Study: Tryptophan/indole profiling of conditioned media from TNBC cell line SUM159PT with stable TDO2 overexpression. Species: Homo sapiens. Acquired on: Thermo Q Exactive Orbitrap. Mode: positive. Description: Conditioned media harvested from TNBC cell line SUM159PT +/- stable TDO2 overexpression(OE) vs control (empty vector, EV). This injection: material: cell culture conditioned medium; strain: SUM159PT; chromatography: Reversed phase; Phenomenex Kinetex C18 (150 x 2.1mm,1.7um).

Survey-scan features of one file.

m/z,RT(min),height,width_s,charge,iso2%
223.108,1.69,2.0e6,1,-,-
281.113,1.69,1.8e6,1,1,-
146.060,1.69,9.6e5,1,-,-
237.123,1.69,7.8e5,2,-,-
295.129,1.69,7.7e5,1,1,-
737.922,1.69,6.8e5,1,2,-
231.170,1.69,6.1e6,1,1,-
262.118,1.69,2.5e6,1,-,-
300.201,1.69,1.8e6,1,-,-
319.140,1.69,1.1e6,1,-,-
283.175,1.69,1.1e6,1,-,-
423.187,1.69,6.2e5,1,-,-
83.060,1.70,2.0e7,4,-,-
263.139,1.70,2.8e6,2,1,-
346.197,1.70,1.7e6,1,-,-
100.076,1.70,1.4e6,2,-,-
344.228,1.70,1.1e6,1,-,-
320.124,1.70,9.2e5,1,-,-
111.039,1.70,7.3e5,4,-,-
474.444,1.70,6.3e5,1,-,-
378.169,1.70,6.0e5,1,-,-
302.150,1.70,4.5e6,1,1,-
227.175,1.70,3.1e6,1,1,-
142.086,1.70,2.7e6,1,-,-
245.186,1.70,2.0e6,1,1,-
388.254,1.70,1.3e6,1,-,-
246.170,1.70,1.1e6,1,-,-
102.034,1.71,3.6e6,4,-,-
130.159,1.71,1.9e6,2,1,-
432.280,1.71,7.2e5,1,-,-
279.170,1.72,9.7e5,1,-,-
340.259,1.72,4.0e6,2,1,-
94.045,1.72,1.2e6,11,-,-
362.241,1.72,9.9e5,1,-,-
257.099,1.72,6.5e5,1,-,-
114.091,1.73,6.1e7,1,1,-
83.060,1.73,3.7e7,2,-,-
111.020,1.73,8.6e6,11,-,-
110.020,1.73,3.4e6,3,1,102
84.081,1.73,3.3e6,3,1,-
241.203,1.73,3.0e6,1,2,-
243.133,1.73,1.1e6,1,-,-
475.324,1.73,9.7e5,1,1,-
111.522,1.73,7.8e5,10,-,-
136.073,1.73,6.3e5,1,-,-
453.342,1.73,2.5e6,1,1,-
215.125,1.73,1.2e6,2,1,-
566.426,1.73,8.7e5,1,1,-
283.717,1.73,7.9e5,1,2,-
170.117,1.74,1.0e6,1,-,-
158.986,1.74,8.4e5,10,-,-
210.110,1.74,7.6e5,1,-,-
277.118,1.74,7.4e5,1,-,-
149.023,1.74,7.2e5,2,1,-
180.065,1.75,1.4e6,1,-,-
105.033,1.75,6.6e5,1,-,-
118.065,1.75,6.2e5,2,-,-
83.060,1.76,4.4e7,2,-,-
154.990,1.76,1.9e6,10,1,108
139.988,1.76,1.8e6,12,1,-
139.018,1.76,9.4e5,8,-,-
194.081,1.76,6.0e5,2,-,-
170.096,1.77,7.3e5,15,-,-
299.148,1.77,3.7e6,2,1,2
135.080,1.77,1.8e6,2,1,-
321.130,1.77,1.6e6,2,1,-
165.076,1.77,1.4e6,2,1,-
172.133,1.78,1.1e6,2,1,-
194.115,1.79,6.3e5,2,-,-
273.167,1.79,1.0e6,2,1,-
251.185,1.79,9.3e5,2,1,-
137.132,1.80,9.2e5,2,1,-
122.547,1.81,7.3e5,9,-,-
144.982,1.81,6.6e5,8,1,-
181.014,1.81,6.5e5,9,1,33
141.983,1.81,6.3e5,13,1,-
83.060,1.82,6.0e7,1,1,-
110.020,1.82,3.8e6,7,-,-
131.533,1.82,2.1e6,7,-,-
132.531,1.82,9.4e5,7,-,-
246.242,1.82,9.6e5,1,1,-
213.196,1.82,6.5e5,2,1,-
163.133,1.85,2.4e6,2,1,1
185.115,1.85,1.7e6,2,1,-
97.076,1.85,7.9e5,8,1,-
84.057,1.85,6.0e5,10,-,-
83.060,1.85,6.7e7,1,1,-
112.018,1.86,2.1e6,2,-,-
363.216,1.87,7.2e6,2,1,3
183.078,1.87,2.1e6,1,1,-
233.078,1.87,6.2e5,1,1,-
83.060,1.89,7.7e7,3,1,-
274.273,1.89,4.0e6,2,1,2
226.180,1.89,2.5e6,1,1,-
244.190,1.89,2.4e6,1,1,-
241.227,1.89,9.3e5,2,1,-
760.584,1.89,7.2e5,10,1,16
230.247,1.89,7.0e5,1,1,-
734.568,1.89,6.3e5,5,1,12
343.295,1.93,6.5e5,2,1,-
83.060,1.96,1.6e7,3,-,-
228.196,1.98,9.3e5,2,1,-
387.192,2.04,1.6e6,2,1,3
83.060,2.13,1.2e6,4,-,-
267.171,2.21,6.0e5,2,1,-
83.060,2.29,9.8e5,5,-,-
83.060,2.43,1.5e6,7,-,-
83.060,2.46,1.4e6,6,1,-
83.060,2.54,1.7e6,2,1,-
83.060,2.61,1.4e6,6,-,-
83.060,2.72,1.5e6,10,-,-
83.060,2.86,1.4e6,4,1,-
83.060,2.91,1.2e6,5,1,-
83.060,2.99,1.2e6,3,-,-
83.060,3.20,1.1e6,3,1,-
83.060,3.22,9.4e5,2,1,-
83.060,3.31,6.8e5,2,-,-
83.060,3.40,1.1e6,2,-,-
83.060,3.54,7.6e5,4,-,-
83.060,3.58,7.8e5,2,-,-
105.042,3.69,6.5e5,10,-,-
105.042,3.73,8.5e5,4,-,-
89.507,3.73,3.2e6,1,-,-
91.504,3.73,7.6e5,1,-,-
83.060,3.74,1.1e7,1,-,-
122.547,3.75,6.7e6,2,-,-
81.520,3.75,2.1e6,1,-,-
97.969,3.75,9.3e5,1,-,-
111.020,3.75,6.9e7,7,1,5
131.533,3.75,3.6e7,4,1,5
139.988,3.75,3.2e7,5,1,37
112.018,3.75,2.7e7,7,-,-
102.034,3.75,2.2e7,3,-,-
132.531,3.75,1.4e7,4,-,-
181.014,3.75,1.2e7,5,1,38
184.985,3.75,8.6e6,3,1,38
207.017,3.75,8.6e6,4,1,34
109.522,3.75,8.4e6,7,-,-
111.519,3.75,7.3e6,4,-,-
94.045,3.75,5.8e6,5,-,-
90.507,3.75,4.9e6,2,-,-
167.013,3.75,3.7e6,6,-,-
132.035,3.75,3.3e6,4,-,-
114.017,3.75,2.9e6,1,-,-
226.012,3.75,2.9e6,3,1,39
91.504,3.75,1.8e6,1,-,-
123.040,3.75,1.5e6,21,-,-
181.988,3.75,1.4e6,5,-,-
143.981,3.75,1.4e6,5,-,-
115.015,3.75,1.4e6,5,-,-
133.033,3.75,1.1e6,2,-,-
140.986,3.75,1.0e6,4,1,43
185.983,3.75,9.5e5,4,-,-
88.509,3.75,8.9e5,1,-,-
151.035,3.75,8.6e5,3,-,-
95.044,3.75,7.9e5,6,-,-
208.039,3.75,7.8e5,5,-,-
140.996,3.75,7.3e5,5,-,-
208.015,3.75,7.3e5,4,-,-
112.518,3.75,7.2e5,5,-,-
215.983,3.75,6.3e5,4,-,-
165.991,3.75,6.1e5,5,-,-
89.507,3.76,2.0e7,2,-,-
130.533,3.76,7.1e6,5,1,3
328.915,3.76,3.8e6,4,1,28
102.535,3.76,1.7e6,9,-,-
110.016,3.76,1.3e6,2,-,-
287.888,3.76,1.1e6,4,-,-
98.961,3.76,8.7e5,2,-,-
123.049,3.76,7.4e5,3,-,-
68.993,3.76,1.8e6,2,-,-
117.028,3.76,9.5e5,2,-,-
83.060,3.77,6.1e7,1,-,-
203.021,3.77,1.3e6,4,1,-
116.015,3.77,9.5e5,4,-,-
89.507,3.78,2.3e7,1,-,-
90.008,3.78,1.2e6,3,-,-
205.017,3.78,2.2e7,4,1,-
163.990,3.78,8.6e6,4,1,-
224.011,3.78,5.7e6,5,1,-
180.022,3.78,3.1e6,5,-,-
111.039,3.78,2.4e6,4,-,-
169.977,3.78,2.2e6,4,1,-
117.028,3.78,1.2e6,1,-,-
111.984,3.78,9.8e5,5,-,-
179.014,3.78,8.6e5,4,-,-
133.033,3.78,6.9e5,3,-,-
98.961,3.78,6.7e5,3,-,-
192.976,3.78,6.5e5,10,-,-
83.060,3.79,8.5e7,3,-,-
98.512,3.79,2.4e7,2,-,-
149.988,3.79,2.0e6,5,-,-
109.524,3.79,1.4e6,7,1,-
190.979,3.79,9.9e5,11,-,-
200.995,3.79,9.6e5,5,-,-
194.021,3.79,9.5e5,6,-,-
140.951,3.79,9.1e5,7,1,13
137.000,3.79,9.0e5,5,-,-
126.972,3.79,8.4e5,9,-,-
131.035,3.79,7.5e5,3,-,-
119.025,3.79,7.3e5,6,-,-
110.020,3.79,3.3e8,7,1,-
154.990,3.79,1.2e8,7,1,7
182.985,3.79,5.2e7,4,1,-
110.521,3.79,3.5e7,6,-,-
109.022,3.79,2.1e7,7,1,1
102.034,3.79,1.9e7,2,1,-
138.995,3.79,1.7e7,5,1,-
137.987,3.79,6.5e6,4,1,5
172.956,3.79,6.2e6,7,1,27
111.521,3.79,5.8e6,5,-,-
213.982,3.79,5.0e6,7,1,22
139.018,3.79,4.5e6,10,-,-
90.507,3.79,4.2e6,5,-,-
141.958,3.79,4.2e6,5,1,-
167.998,3.79,4.2e6,8,1,3
180.990,3.79,2.7e6,4,1,12
130.522,3.79,2.6e6,6,-,-
128.951,3.79,2.5e6,5,-,-
68.993,3.79,2.3e6,3,-,-
223.988,3.79,2.1e6,10,-,-
153.993,3.79,2.1e6,10,1,85
112.519,3.79,1.9e6,5,-,-
88.509,3.79,1.9e6,3,-,-
116.524,3.79,1.8e6,7,-,-
97.991,3.79,1.4e6,12,-,-
108.023,3.79,1.2e6,8,1,30
99.512,3.79,1.0e6,12,-,-
318.886,3.79,9.2e5,4,-,-
157.988,3.79,7.0e5,9,-,-
89.008,3.79,6.9e5,6,-,-
166.991,3.79,6.7e5,9,-,-
113.963,3.80,1.9e7,8,1,5
196.016,3.80,1.8e7,7,1,7
152.995,3.80,7.2e6,7,1,11
158.986,3.80,3.2e6,9,-,-
97.514,3.80,1.6e6,41,-,-
111.968,3.80,9.4e5,9,-,-
178.990,3.80,8.8e5,11,-,-
150.996,3.80,8.0e5,8,-,-
81.520,3.81,1.7e6,1,-,-
199.975,3.81,1.5e6,3,-,-
98.014,3.81,7.7e5,44,-,-
84.057,3.81,6.8e5,8,-,-
201.975,3.81,8.1e5,4,-,-
111.022,3.82,6.9e5,6,-,-
99.014,3.83,1.5e6,36,-,-
117.028,3.83,7.1e5,3,-,-
111.522,3.84,3.6e6,5,-,-
144.982,3.84,2.6e6,13,-,-
146.980,3.84,1.0e6,13,-,-
77.999,3.84,7.0e5,6,-,-
94.045,3.84,3.9e6,15,-,-
88.509,3.84,1.5e6,4,1,-
199.029,3.84,1.1e6,18,1,-
83.060,3.85,7.9e7,5,1,-
102.034,3.85,1.6e7,4,1,-
282.910,3.85,6.1e6,6,1,7
84.064,3.85,3.8e6,8,1,-
84.081,3.85,1.9e6,14,-,-
81.520,3.85,1.5e6,3,-,-
280.915,3.85,6.3e5,5,-,-
98.512,3.85,2.5e7,4,-,-
165.983,3.85,1.1e6,8,-,-
110.521,3.87,1.6e7,2,-,-
98.512,3.90,1.5e7,2,-,-
83.060,3.92,6.7e7,5,-,-
81.520,3.92,1.3e6,2,-,-
89.507,3.93,1.3e7,3,-,-
90.507,3.93,1.3e6,5,-,-
68.993,3.93,7.6e5,3,-,-
102.034,3.94,1.1e7,3,-,-
88.509,3.94,6.0e5,2,-,-
89.507,3.95,1.3e7,3,-,-
102.034,3.95,1.2e7,3,-,-
81.520,3.95,1.3e6,2,-,-
90.526,3.96,1.5e6,13,-,-
97.991,3.96,1.2e6,5,-,-
171.034,3.96,8.2e5,20,-,-
90.526,3.98,1.6e6,2,-,-
110.016,3.98,7.1e5,10,-,-
83.060,3.99,4.7e7,1,-,-
122.547,3.99,1.7e6,3,-,-
90.507,3.99,1.1e6,8,-,-
68.993,3.99,6.2e5,2,-,-
83.060,4.00,4.4e7,3,-,-
89.507,4.00,8.8e6,2,-,-
98.512,4.04,1.3e7,2,-,-
102.034,4.05,9.9e6,4,-,-
90.526,4.05,1.9e6,5,-,-
76.039,4.05,1.5e6,12,1,-
81.520,4.05,1.1e6,1,-,-
97.991,4.05,9.9e5,11,-,-
115.964,4.05,7.0e5,2,-,-
83.060,4.06,4.4e7,6,-,-
102.034,4.06,9.3e6,3,-,-
111.039,4.06,1.4e6,14,-,-
145.035,4.06,6.5e5,28,-,-
143.039,4.07,2.5e6,18,-,-
170.096,4.07,1.1e6,49,-,-
98.512,4.10,1.9e7,5,-,-
199.988,4.10,8.0e6,12,1,-
137.987,4.10,6.1e6,11,1,-
128.951,4.10,3.5e6,5,1,-
227.982,4.10,2.0e6,12,-,-
90.526,4.10,2.0e6,3,-,-
111.984,4.10,1.7e6,10,1,-
118.086,4.10,1.3e6,21,-,-
81.520,4.10,1.2e6,11,-,-
83.060,4.13,2.5e7,5,-,-
109.022,4.13,2.6e6,1,-,-
98.512,4.14,1.4e7,2,1,-
171.993,4.15,3.9e6,14,-,-
128.951,4.15,3.8e6,6,1,-
169.977,4.15,2.9e6,13,-,-
139.982,4.15,1.4e6,5,-,-
162.998,4.15,9.5e5,17,1,7
190.993,4.15,8.4e5,16,-,-
158.961,4.16,7.0e6,19,1,1
186.956,4.16,3.3e6,17,1,-
109.022,4.16,3.1e6,7,1,4
90.526,4.17,2.2e6,3,-,-
102.034,4.18,6.6e6,3,-,-
83.060,4.19,2.1e7,4,-,-
130.533,4.19,6.6e5,3,-,-
98.512,4.21,1.9e7,6,-,-
102.034,4.22,5.2e6,8,-,-
128.951,4.22,2.7e6,7,-,-
111.984,4.24,9.8e5,6,-,-
137.987,4.26,2.7e6,5,-,-
113.964,4.28,1.3e7,19,-,-
90.526,4.28,2.7e6,7,-,-
130.966,4.28,9.1e5,32,-,-
83.060,4.29,7.5e6,2,-,-
99.531,4.31,6.6e5,11,-,-
89.507,4.32,3.1e6,1,-,-
112.018,4.34,1.1e6,8,-,-
89.507,4.35,2.3e6,8,-,-
98.512,4.39,1.6e7,9,-,-
90.526,4.39,2.9e6,2,-,-
83.060,4.42,6.2e6,5,-,-
102.034,4.42,3.1e6,4,-,-
83.060,4.46,5.8e6,1,-,-
102.034,4.46,2.6e6,6,-,-
141.959,4.50,3.3e6,40,1,-
90.526,4.50,2.7e6,9,-,-
83.060,4.51,4.8e6,3,-,-
98.512,4.54,1.2e7,5,-,-
90.526,4.54,2.5e6,3,-,-
83.060,4.56,4.2e6,2,-,-
98.512,4.57,8.5e6,2,-,-
83.060,4.61,4.3e6,3,-,-
90.526,4.62,2.5e6,7,-,-
113.964,4.65,6.5e6,3,-,-
83.060,4.65,4.9e6,6,-,-
83.060,4.66,3.9e6,2,-,-
90.526,4.69,2.6e6,2,-,-
110.020,4.75,5.2e6,3,1,-
110.020,4.80,5.6e6,9,-,-
90.526,4.80,2.4e6,6,-,-
98.512,4.85,7.5e6,11,-,-
90.526,4.85,2.6e6,6,-,-
102.034,4.85,2.2e6,22,-,-
83.060,4.92,4.5e6,2,-,-
83.060,4.95,4.5e6,4,-,-
83.060,4.98,4.1e6,2,-,-
